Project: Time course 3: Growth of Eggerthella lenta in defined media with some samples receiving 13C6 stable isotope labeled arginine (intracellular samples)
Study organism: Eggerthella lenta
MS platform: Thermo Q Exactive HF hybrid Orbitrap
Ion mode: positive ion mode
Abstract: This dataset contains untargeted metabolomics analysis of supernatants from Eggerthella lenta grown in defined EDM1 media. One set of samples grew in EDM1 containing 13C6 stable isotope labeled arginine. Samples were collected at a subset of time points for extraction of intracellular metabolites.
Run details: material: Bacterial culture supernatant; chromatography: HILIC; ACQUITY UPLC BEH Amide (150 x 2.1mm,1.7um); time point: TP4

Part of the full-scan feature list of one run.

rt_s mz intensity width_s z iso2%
316 60.058 1.2e5 26 - -
317 214.144 2.8e5 4 - -
317 83.060 1.5e5 67 - -
317 320.207 1.3e5 3 - -
317 246.206 7.4e4 3 - -
317 209.092 6.7e4 43 - -
317 140.967 5.8e4 5 - -
317 233.122 5.5e4 4 - -
318 148.098 1.0e5 8 - -
318 228.232 4.8e4 22 - -
319 214.151 2.2e5 5 - -
319 120.104 2.1e5 56 - -
319 196.162 2.0e5 4 - -
319 99.014 1.1e5 6 - -
319 182.165 9.5e4 55 - -
319 197.168 8.4e4 7 - -
319 242.222 4.6e4 7 - -
319 73.065 3.3e5 45 - -
319 198.177 2.7e5 8 - -
319 117.102 1.2e5 96 - -
319 101.071 4.0e4 51 - -
320 92.037 4.9e5 52 - -
320 214.050 6.9e4 4 - -
321 110.522 8.7e4 21 - -
321 183.984 8.8e4 8 - -
321 198.160 7.6e4 28 - -
321 219.048 6.9e4 22 - -
321 106.050 5.4e4 10 - -
321 78.042 5.0e4 14 - -
321 202.143 4.2e4 10 - -
322 215.104 1.1e5 22 - -
322 233.122 5.4e4 13 - -
322 214.126 8.8e4 19 - -
323 141.990 4.4e4 5 - -
323 145.105 4.0e4 30 - -
323 302.197 1.8e5 3 - -
323 141.954 1.3e5 9 - -
323 182.978 1.1e5 9 - -
323 196.155 1.1e5 5 - -
323 127.087 7.1e4 5 - -
